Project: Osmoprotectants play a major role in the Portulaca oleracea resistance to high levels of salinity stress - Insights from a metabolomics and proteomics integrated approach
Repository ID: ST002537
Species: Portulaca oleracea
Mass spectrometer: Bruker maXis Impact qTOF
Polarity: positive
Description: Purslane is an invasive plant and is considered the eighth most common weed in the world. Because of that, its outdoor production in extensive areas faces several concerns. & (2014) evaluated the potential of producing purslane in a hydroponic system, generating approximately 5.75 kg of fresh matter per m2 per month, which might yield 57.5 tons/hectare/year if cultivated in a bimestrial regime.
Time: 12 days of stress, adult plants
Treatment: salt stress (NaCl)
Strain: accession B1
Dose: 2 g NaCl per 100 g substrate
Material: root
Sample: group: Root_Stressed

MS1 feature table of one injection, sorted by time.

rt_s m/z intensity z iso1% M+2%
1012 781.058 8.7e2 - - -
1012 486.306 8.3e2 - - -
1012 874.965 8.0e2 - - -
1012 925.664 7.5e2 - - -
1013 461.363 1.0e3 - - -
1013 898.724 8.6e2 - - -
1013 468.390 8.4e2 - - -
1013 482.406 1.1e3 - - -
1013 587.359 8.8e2 - - -
1013 839.101 8.2e2 - - -
1014 438.380 8.6e2 - - -
1014 832.688 9.6e2 - - -
1014 505.854 8.8e2 - - -
1014 1012.723 7.6e2 - - -
1014 458.263 7.5e2 - - -
1014 1129.309 7.4e2 - - -
1014 868.121 7.4e2 - - -
1015 393.297 1.5e3 - - -
1016 297.243 7.9e2 - - -
1016 436.278 1.3e3 - - -
1016 470.333 8.6e2 - - -
1016 894.318 7.5e2 - - -
1017 811.759 1.3e3 - - -
1017 835.938 9.2e2 - - -
1017 877.804 7.9e2 - - -
1018 946.881 1.0e3 - - -
1018 424.897 8.7e2 - - -
1018 831.684 1.1e3 - - -
1018 874.969 1.1e3 - - -
1018 926.164 9.6e2 - - -
1019 661.816 7.7e2 - - -
1019 751.538 9.4e2 - - -
1020 344.229 7.9e2 - - -
1020 526.431 7.4e2 - - -
1020 654.333 8.0e2 - - -
1020 722.513 7.5e2 - - -
1021 700.845 8.8e2 - - -
1021 719.855 7.9e2 - - -
1021 368.426 7.8e2 - - -
1022 293.176 1.3e3 - - -
1022 780.558 8.8e2 2 105 -
1023 912.803 9.9e2 - - -
1023 327.009 1.1e3 - - -
1024 868.122 9.2e2 - - -
1024 837.774 1.3e3 1 53 -
1024 933.733 8.9e2 - - -
1025 367.114 1.2e3 - - -
1025 841.724 1.0e3 - - -
1025 1071.260 7.3e2 - - -
1026 758.885 9.6e2 3 92 -
1027 857.700 1.2e3 - - -
1027 797.914 8.1e2 - - -
1027 809.580 9.6e2 - - -
1027 955.184 7.6e2 - - -
1028 430.913 1.3e3 - - -
1028 306.894 1.2e3 - - -
1029 664.466 1.0e3 - - -
1029 954.685 8.7e2 - - -
1029 858.706 7.4e2 - - -
1030 896.641 8.1e2 - - -
1030 923.736 1.2e3 - - -
1030 1042.246 7.3e2 - - -
1031 880.748 1.2e3 - - -
1031 984.206 8.5e2 - - -
1031 838.778 8.2e2 - - -
1031 654.333 8.2e2 - - -
1031 377.327 7.7e2 - - -
1031 874.968 7.6e2 - - -
1032 471.796 8.3e2 - - -
1032 838.599 1.0e3 - - -
1032 797.917 9.4e2 - - -
1033 739.538 1.2e3 - - -
1033 820.740 7.6e2 - - -
1033 470.333 8.0e2 - - -
1034 353.269 1.2e3 - - -
1034 720.526 7.3e2 - - -
1034 780.557 8.0e2 - - -
1035 983.706 9.6e2 - - -
1035 751.537 8.8e2 - - -
1035 505.852 7.9e2 - - -
1036 809.578 7.7e2 - - -
1036 1041.747 7.6e2 - - -
1038 491.838 8.6e2 - - -
1038 424.897 8.3e2 - - -
1038 720.192 7.6e2 - - -
1039 896.641 1.2e3 - - -
1039 470.332 9.1e2 - - -
1039 926.818 8.5e2 - - -
1039 808.739 7.9e2 - - -
1040 438.379 8.0e2 - - -
1041 884.719 8.6e2 - - -
1041 926.162 1.2e3 - - -
1041 681.494 9.8e2 - - -
1042 293.175 1.3e3 - - -
1042 867.742 1.1e3 - - -
1042 300.898 7.8e2 - - -
1043 471.797 9.2e2 - - -
1043 700.509 1.1e3 - - -
1043 897.143 9.7e2 - - -
1043 491.839 7.2e2 - - -
